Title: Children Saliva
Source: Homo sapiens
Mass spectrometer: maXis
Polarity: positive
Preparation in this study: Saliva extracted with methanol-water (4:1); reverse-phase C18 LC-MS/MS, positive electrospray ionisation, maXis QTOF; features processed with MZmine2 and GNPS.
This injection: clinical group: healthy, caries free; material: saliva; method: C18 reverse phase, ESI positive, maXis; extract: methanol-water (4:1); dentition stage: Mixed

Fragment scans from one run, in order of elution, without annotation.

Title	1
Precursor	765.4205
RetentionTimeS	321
ProductMz	I
746.0953	104
744.0889	112
734.3937	506
733.3904	284
723.0325	90
707.0104	308
705.0633	204
703.3912	320
695.6191	78
656.9745	130
637.0650	122
537.9277	124
519.2538	198
509.9338	110
482.6927	108
440.0862	80
408.2308	114
407.2283	92
407.0164	98
392.9699	162
390.2210	284
389.2106	92
384.2020	148
360.2090	404
359.1997	555
329.3633	142
329.1978	86
313.1625	336
308.0226	162
284.1590	362
283.1526	635
267.1251	140
253.1449	98
223.1178	188
207.0997	999
177.0897	705

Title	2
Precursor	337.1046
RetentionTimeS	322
ProductMz	I
337.1066	999
335.2218	68
321.2063	140
320.3002	94
303.1649	157
298.0874	96
295.1560	162
294.2676	142
277.1440	200
276.8719	200
249.1742	74
210.9236	205
195.1449	51
191.1656	140
172.9532	147
169.0201	86
168.9158	48
166.9595	160

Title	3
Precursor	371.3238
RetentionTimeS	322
ProductMz	I
371.3263	194
369.3022	88
355.2507	104
327.0914	99
311.8033	79
310.1886	57
305.2141	124
298.8538	73
295.2305	57
269.2693	107
268.3003	38
268.2632	999
267.2499	137
212.0082	111
206.9190	121
139.1083	73
109.1026	92

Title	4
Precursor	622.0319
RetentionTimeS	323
ProductMz	I
622.0312	999
604.7624	25
585.7241	24
557.9839	34
540.0109	117
523.3303	26
503.8335	25
498.9900	27
494.0030	47
477.2427	26
476.0034	40
444.4911	43
439.1972	27
431.9792	43
413.9801	50
398.9709	30
393.9778	61
359.1408	24
352.9329	30
349.1963	32
338.0266	51
334.9927	49
331.9490	35
302.7974	35
301.0010	31
292.9127	24
290.9307	32
289.0009	28
279.9967	28
272.9372	28
248.9154	26
235.9357	35
235.1042	25
227.9257	42
207.0957	36
80.9487	40

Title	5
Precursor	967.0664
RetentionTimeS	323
ProductMz	I
967.0756	68
965.0251	70
962.9554	30
924.1436	40
923.0060	279
922.1324	57
922.0157	999
916.1042	50
886.0779	54
812.6091	56
802.7346	33
791.1121	97
772.8713	68
760.2007	97
741.5259	103
677.9890	96
675.9689	49
601.3210	69
574.8609	43
567.0875	34
566.9576	57
556.9897	59
465.0741	49
433.9423	104
423.9623	75
398.0536	46
326.0548	44
309.9777	87
304.1453	57
299.8274	68
297.7866	70
270.1191	91
250.8478	68
229.9193	59
217.0056	54

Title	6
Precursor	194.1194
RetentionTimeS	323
ProductMz	I
170.9578	745
150.8723	650
135.0409	999
115.9518	389

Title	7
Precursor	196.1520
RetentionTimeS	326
ProductMz	I
196.1507	999
191.1452	97
179.9877	56
174.9839	70
174.1360	54
173.1317	266
172.9750	94
156.1283	80
155.1234	390
139.0743	72
105.0737	105
95.0807	43
81.0693	95

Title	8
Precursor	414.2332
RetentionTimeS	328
ProductMz	I
414.2350	999
412.3639	66
411.2291	50
395.3074	44
394.1766	86
379.1431	67
357.1489	60
353.1851	80
326.8072	34
325.7160	87
323.8438	75
323.0164	36
321.3824	19
295.1976	39
291.1728	87
273.1315	76
262.0944	44
113.0599	57
95.0225	86

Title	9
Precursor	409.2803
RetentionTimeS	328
ProductMz	I
407.3786	357
393.2656	285
392.2546	999
391.3321	201
374.2577	337
366.2420	209
364.2409	197
351.9047	241
347.2985	253
341.2323	293
327.2967	177
316.8568	104
314.9790	257
314.3023	273
309.1400	52
290.1837	281
281.1581	273
272.1122	325
261.1151	277
235.1734	261
226.9919	253
213.1711	473
195.0335	64
193.1926	245
190.0464	289
123.1147	233

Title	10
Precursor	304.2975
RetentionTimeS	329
ProductMz	I
304.2995	999
293.0425	89
286.1782	119
267.1726	108
262.8963	53
213.2423	177
212.2376	205
184.0310	96
170.9225	78
109.0996	123
91.0554	105

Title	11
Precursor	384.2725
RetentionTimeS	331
ProductMz	I
368.2519	288
367.2303	415
343.2104	422
343.1442	520
340.2261	366
323.1698	450
293.2137	999
280.9710	773
262.8079	232
253.9901	373
249.2272	232
205.1924	408

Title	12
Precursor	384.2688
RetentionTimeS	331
ProductMz	I
384.2642	999
368.3177	180
368.2507	75
362.0847	62
360.1360	70
340.2345	50
313.1864	73
290.2812	22
265.0369	80
262.8448	68
228.1062	91
199.0533	92
198.1540	113
194.8214	56
183.0777	66
159.1159	94
128.0525	73
95.0860	83

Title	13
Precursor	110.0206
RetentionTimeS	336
ProductMz	I
110.0178	999
99.0145	424
91.0099	459
88.0099	171
86.9999	412
83.0002	484

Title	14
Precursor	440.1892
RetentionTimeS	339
ProductMz	I
440.1855	999
438.3590	204
433.1305	131
415.9370	270
381.2305	185
366.1088	46
362.8775	162
359.1758	270
341.2471	378
306.9071	251
304.8004	208
297.1341	255
263.1973	212
245.8655	208
208.0959	185
204.0506	293
195.1333	351
193.9152	239
171.0110	316
160.0871	285

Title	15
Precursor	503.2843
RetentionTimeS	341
ProductMz	I
501.3120	142
485.0168	164
464.2137	82
459.1131	191
452.3264	150
446.2145	145
441.0317	216
421.1950	177
417.7004	262
413.1341	156
402.2145	202
375.8845	93
374.2183	142
361.2762	194
361.1691	268
359.2043	319
335.2617	52
329.1796	153
283.1496	385
283.0551	317
240.1293	257
239.1345	207
237.0999	76
228.1170	156
209.1007	197
207.0966	426
177.1305	87
177.0884	999
163.0735	197

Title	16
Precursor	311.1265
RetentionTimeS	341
ProductMz	I
311.1256	999
305.9295	84
284.2628	66
208.1413	68
178.0981	31
142.9378	73
97.0989	103
95.0844	115

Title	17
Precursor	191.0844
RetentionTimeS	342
ProductMz	I
191.0851	999
189.0703	273

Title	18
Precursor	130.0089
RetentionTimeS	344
ProductMz	I
130.0077	999
120.0232	267
99.5288	312
99.5099	234
96.5132	242

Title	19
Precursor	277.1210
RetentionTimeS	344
ProductMz	I
277.1220	999
253.9910	132
243.2084	228
202.8917	35
178.0951	134
173.1298	182
163.1432	275
153.0627	74
152.9487	147

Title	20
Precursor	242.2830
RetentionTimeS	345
ProductMz	I
242.2866	999
225.1808	86
220.0201	13
214.0126	101
195.0565	83
189.1632	51
179.0007	81

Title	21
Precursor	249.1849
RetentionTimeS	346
ProductMz	I
191.1436	368
161.0978	281
160.1212	999
118.0819	273
83.0215	394

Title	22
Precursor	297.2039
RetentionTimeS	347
ProductMz	I
297.2061	999
295.1923	35
280.2438	25
279.2321	101
279.2009	52
275.1557	93
257.8812	45
257.2552	72
257.1508	305
257.1191	47
235.1576	40
216.1152	43
215.8624	36
210.1707	40
209.1494	56
191.1370	54
188.1171	42
179.1803	54
139.0746	58
109.0975	52
107.0898	86
103.0816	35
93.0700	149

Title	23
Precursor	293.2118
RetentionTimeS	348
ProductMz	I
293.2104	999
278.1355	119
277.2194	104
272.1585	91
272.1003	93
261.7950	31
258.2164	126
257.1946	63
250.9809	111
250.8537	111
247.2185	109
235.1664	532
183.1741	136
131.0002	53
95.0846	133

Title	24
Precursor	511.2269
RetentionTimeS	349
ProductMz	I
511.2193	999
507.0935	30
490.1201	110
475.2204	69
467.0053	127
441.1197	55
435.1691	106
433.1687	81
393.1417	534
383.9743	176
377.1958	107
358.0770	64
333.1276	215
318.1047	112
315.1132	212
309.1620	48
296.2030	73
295.7086	131
279.0884	146
277.0945	104
269.1405	109
267.0819	97
240.9490	73
215.0477	79
213.1606	83
208.0929	57
181.0237	113
119.0799	98
89.0633	149

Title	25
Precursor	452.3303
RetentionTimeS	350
ProductMz	I
452.3323	999
450.3616	68
434.8674	81
413.1902	77
410.1745	68
409.9797	20
406.2281	43
398.2968	80
393.1129	45
366.1577	78
353.1870	47
351.1523	26
327.8026	76
323.2248	57
313.2717	84
279.1563	90
275.9451	52
267.1420	62
266.1337	97
259.8072	47
194.8614	59
151.0749	35
140.1379	83
109.1028	146

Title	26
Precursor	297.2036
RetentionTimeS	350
ProductMz	I
295.2238	729
279.2500	500
261.2209	523
257.2761	190
257.2322	864
257.1572	999
256.2269	396
239.2300	214
236.9016	365
235.1812	198
213.9590	476
191.1633	174
186.1429	753
180.9142	690
153.1449	174
120.0934	595
114.0202	721
113.1001	634
107.0866	595
92.9568	380
88.0383	539

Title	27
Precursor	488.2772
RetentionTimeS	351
ProductMz	I
478.2383	73
475.2249	103
464.1184	62
447.8097	56
427.2055	78
425.8454	36
415.2209	117
373.1521	103
359.1994	229
322.0499	137
315.1752	232
310.8145	78
305.2022	59
297.1027	126
289.1595	100
285.1671	156
284.1965	146
284.1603	126
283.2025	115
283.1525	539
283.1159	78
269.1329	61
253.1479	145
239.1304	137
237.0991	95
209.1040	125
207.0976	372
204.9312	103
194.9347	134
177.0872	999
163.0696	104
155.1028	114

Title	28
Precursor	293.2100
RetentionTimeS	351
ProductMz	I
293.2059	999
291.1942	97
277.1848	125
257.1773	107
231.1315	80
229.8651	118
221.1145	157
185.1298	126
184.1316	136
177.0339	71
175.1091	84
151.0930	90

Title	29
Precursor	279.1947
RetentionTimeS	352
ProductMz	I
279.1977	999
249.1454	315
244.2025	55
239.1897	302
236.9369	206
209.1637	168
135.1180	390
121.1007	693

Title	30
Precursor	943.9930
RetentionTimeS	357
ProductMz	I
943.9984	999
942.4434	176
929.7759	147
906.0137	51
897.2844	105
843.8734	194
836.8932	227
828.6396	153
738.9770	147
736.9971	108
707.3300	111
665.7866	144
659.3102	147
641.2277	165
629.4326	147
563.6649	185
562.9630	114
548.7211	245
485.0754	242
425.2600	188
422.9665	147
283.1470	212
177.0838	176

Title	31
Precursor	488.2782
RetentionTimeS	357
ProductMz	I
485.7803	63
471.3517	80
462.2032	58
447.0668	63
442.1984	69
419.2212	68
418.2255	112
402.1869	73
401.1886	70
380.1909	74
370.1461	80
369.1228	94
368.1820	69
367.1459	116
361.1423	69
360.2075	200
359.2126	80
346.6958	75
315.1939	125
315.1432	101
286.1655	70
285.1639	136
284.1514	185
283.1494	546
254.0980	60
253.1445	143
239.1296	95
224.1365	68
209.1202	84
207.1267	90
207.0980	999
178.0919	106
177.0855	795
165.0831	101
123.1242	92
99.0455	56

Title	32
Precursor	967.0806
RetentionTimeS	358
ProductMz	I
963.4280	99
924.0057	96
923.0317	173
922.0984	97
922.0167	999
920.2173	71
868.4078	74
850.8612	77
827.1776	99
817.2284	124
785.9805	131
767.2840	141
730.9980	129
729.1461	71
723.2621	129
716.1051	89
706.3462	123
700.3444	81
678.9901	112
637.3813	82
632.9547	99
629.5870	89
593.1832	82
570.0469	205
553.2635	57
537.1219	111
483.8700	121
447.0611	52
415.7888	94
413.9109	64
368.1488	104
305.1960	118
299.9283	104
295.8807	96
290.9721	97
286.6897	99

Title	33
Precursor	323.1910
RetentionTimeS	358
ProductMz	I
321.2303	120
304.2946	82
300.1261	120
298.0200	86
282.0426	97
281.2095	112
250.0403	185
217.1930	191
200.0833	179
156.0022	107
155.0061	703
137.8223	48
136.9915	999
113.1328	132
85.0976	74

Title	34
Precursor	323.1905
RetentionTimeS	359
ProductMz	I
321.2896	47
321.2376	150
321.0923	60
300.0221	37
280.3021	54
251.1065	60
243.2108	87
236.9744	89
235.2486	98
233.2217	42
233.1355	58
208.9395	79
155.0023	357
145.0159	60
137.9972	71
136.9898	999
121.1040	67
113.1291	206
99.1181	122
86.1024	65
85.1008	60
83.0836	79

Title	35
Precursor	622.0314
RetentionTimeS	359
ProductMz	I
622.0277	999
561.9081	36
558.0115	73
548.2462	38
539.9918	83
501.1381	76
477.9919	55
475.9893	60
455.1549	45
438.1340	32
413.9731	38
395.2387	32
393.9684	43
376.1561	44
375.1302	35
369.1954	39
353.9667	36
353.9315	39
333.9421	74
321.2349	53
309.9846	42
289.9408	32
288.9413	57
283.1524	38
278.8426	42
269.9492	102
267.9406	43
250.9117	32
248.9088	42
247.9154	33
245.9370	39
237.1077	62
207.9844	34
181.0204	43
179.0496	71
163.9697	38

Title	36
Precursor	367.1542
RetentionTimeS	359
ProductMz	I
367.1488	999
365.1508	122
365.1223	56
351.2929	81
351.1685	99
350.2394	55
345.2365	71
342.2414	57
341.3619	27
327.2011	130
316.2190	84
307.2617	42
218.0971	71
209.1320	65
207.0863	141
205.0456	102
203.1426	62
198.9624	167
179.1105	100
81.0189	112

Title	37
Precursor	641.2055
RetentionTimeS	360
ProductMz	I
641.2051	999
622.2242	44
607.1832	45
599.7504	29
585.3881	32
575.0104	47
539.1843	14
416.1441	48
412.1735	44
393.7947	42
391.6844	39
381.3480	32
377.2064	65
376.1857	71
342.9337	76
341.1425	84
338.8835	37
333.0766	44
331.2118	102
330.2138	54
318.1472	49
311.1182	76
299.0245	42
295.7054	11
295.3591	29
295.2604	24
256.8587	45
250.8565	49
207.0972	52
207.0215	65
197.1137	76

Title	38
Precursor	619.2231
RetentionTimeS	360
ProductMz	I
619.2198	999
616.3347	68
579.4585	66
577.1338	81
572.9254	122
554.5135	82
540.0078	73
503.3520	72
502.1541	67
501.1552	153
494.2182	67
493.2132	147
490.9743	70
416.1872	91
392.9718	68
365.9788	67
351.9530	86
349.1122	93
345.1267	82
339.2787	66
338.2768	82
325.9601	114
311.9542	128
309.9561	89
305.2027	108
289.0641	82
286.9095	72
272.9933	77
269.9388	154
227.9331	98
215.0396	83
195.1173	166
195.0400	82
178.0653	72
165.0320	80
158.1111	65

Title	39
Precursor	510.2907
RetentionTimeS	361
ProductMz	I
440.2279	43
378.2217	34
377.2111	32
369.1660	33
360.2007	115
359.2557	31
359.2044	549
329.1870	44
315.1792	37
313.1610	79
301.1682	56
284.1570	169
283.1510	999
254.1535	38
253.1390	153
239.1249	37
237.1071	48
209.1158	44
208.1020	110
207.0993	835
178.0889	113
177.0871	589
115.0718	32

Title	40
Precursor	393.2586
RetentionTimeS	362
ProductMz	I
393.2584	999
374.9221	91
359.2044	63
335.2218	80
334.1242	57
333.2010	98
332.7059	25
331.7050	52
331.1823	115
331.1281	39
313.1394	34
312.8839	27
300.0687	78
283.1488	36
249.2195	32
208.0925	78
207.0984	199
198.8437	20
180.9756	70
177.0877	234
123.1200	98
119.0846	97
99.0961	119
